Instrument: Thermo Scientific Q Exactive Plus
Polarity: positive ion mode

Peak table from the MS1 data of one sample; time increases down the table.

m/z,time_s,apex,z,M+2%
454.3882,811,9.7e5,1,-
313.2345,811,8.3e5,-,-
665.4435,811,8.3e5,1,-
643.4620,811,7.7e5,-,-
614.4464,811,6.2e5,-,-
459.2921,811,5.2e5,-,-
499.3515,811,4.8e5,2,-
804.5657,811,4.7e5,-,-
360.3618,812,3.6e6,1,-
312.2528,812,1.6e6,1,-
621.4170,812,1.4e6,-,-
599.4353,812,1.2e6,-,-
522.3728,812,5.8e5,-,-
480.3438,812,4.9e5,-,-
697.4880,812,4.5e5,2,-
555.4091,813,2.9e6,1,-
577.3908,813,2.6e6,1,-
500.3592,813,1.4e6,-,-
570.4195,813,7.8e5,-,-
477.3393,813,5.0e5,-,-
675.4754,814,5.8e5,2,-
478.3468,814,3.7e6,2,-
281.2470,814,2.6e6,1,-
526.3932,814,1.7e6,-,-
614.4092,814,1.2e6,1,-
263.2365,814,8.7e5,-,-
512.4141,814,8.1e5,-,-
197.6108,814,7.5e5,-,-
653.4620,814,7.3e5,2,-
353.1769,814,4.9e5,-,-
97.4234,814,4.5e5,-,-
702.4979,815,3.5e6,1,-
271.2414,815,1.9e6,-,-
468.3877,815,1.8e6,1,-
289.2519,815,1.8e6,-,-
89.0583,815,1.6e6,-,-
247.2264,815,1.1e6,-,-
264.2527,815,9.5e5,-,-
330.2631,815,8.7e5,-,-
133.0857,815,5.9e5,-,-
773.5598,815,5.2e5,1,-
479.3717,815,4.6e5,-,-
195.1222,816,2.8e6,-,-
424.3620,816,2.6e6,-,-
89.0598,816,1.7e6,-,-
239.1484,816,1.7e6,-,-
85.1014,816,1.6e6,-,-
85.0999,816,1.5e6,-,-
380.3354,816,1.4e6,-,-
217.1157,816,1.2e6,-,-
447.8206,816,8.2e5,-,-
417.2605,816,8.1e5,-,-
631.4493,816,7.9e5,2,-
387.2836,816,7.6e5,2,-
410.3462,816,6.9e5,-,-
850.6076,817,2.1e6,1,-
425.8076,817,1.8e6,2,-
269.2471,817,1.8e6,-,-
438.3415,817,1.7e6,1,-
609.4355,817,1.3e6,2,-
501.3532,817,9.1e5,1,-
344.2555,817,8.1e5,-,-
325.6840,817,7.0e5,-,-
436.7989,817,6.9e5,-,-
795.5411,817,6.4e5,1,-
455.3514,817,6.4e5,-,-
443.3508,817,5.9e5,-,-
541.5371,817,4.7e5,-,-
272.2579,818,1.0e6,-,-
532.3828,818,9.9e5,1,-
412.3079,818,3.2e6,2,-
488.3570,818,1.9e6,1,-
403.7947,818,1.8e6,2,-
414.7855,818,1.1e6,2,-
394.3159,818,1.0e6,-,-
565.4097,818,8.8e5,2,-
587.4224,818,8.7e5,2,-
468.3074,818,8.4e5,-,-
353.2680,818,7.6e5,-,-
405.2604,819,2.1e6,-,-
227.1275,819,1.5e6,-,-
383.2785,819,1.4e6,-,-
110.5215,819,1.2e6,-,-
219.1741,819,7.6e5,-,-
121.0645,819,6.0e5,-,-
573.3022,819,5.9e5,-,-
384.3100,819,5.3e5,-,-
111.5216,819,4.8e5,-,-
373.2686,820,8.1e5,-,-
767.5115,820,6.4e5,-,-
381.7816,820,6.4e5,-,-
555.2916,820,5.7e5,-,-
628.4253,821,1.1e6,1,-
473.3616,821,1.1e6,-,-
723.4849,821,1.0e6,-,-
543.3965,821,1.0e6,2,-
325.6840,821,5.2e5,-,-
644.4563,821,5.2e5,-,-
521.3832,822,1.2e6,2,-
270.2424,822,7.2e5,-,-
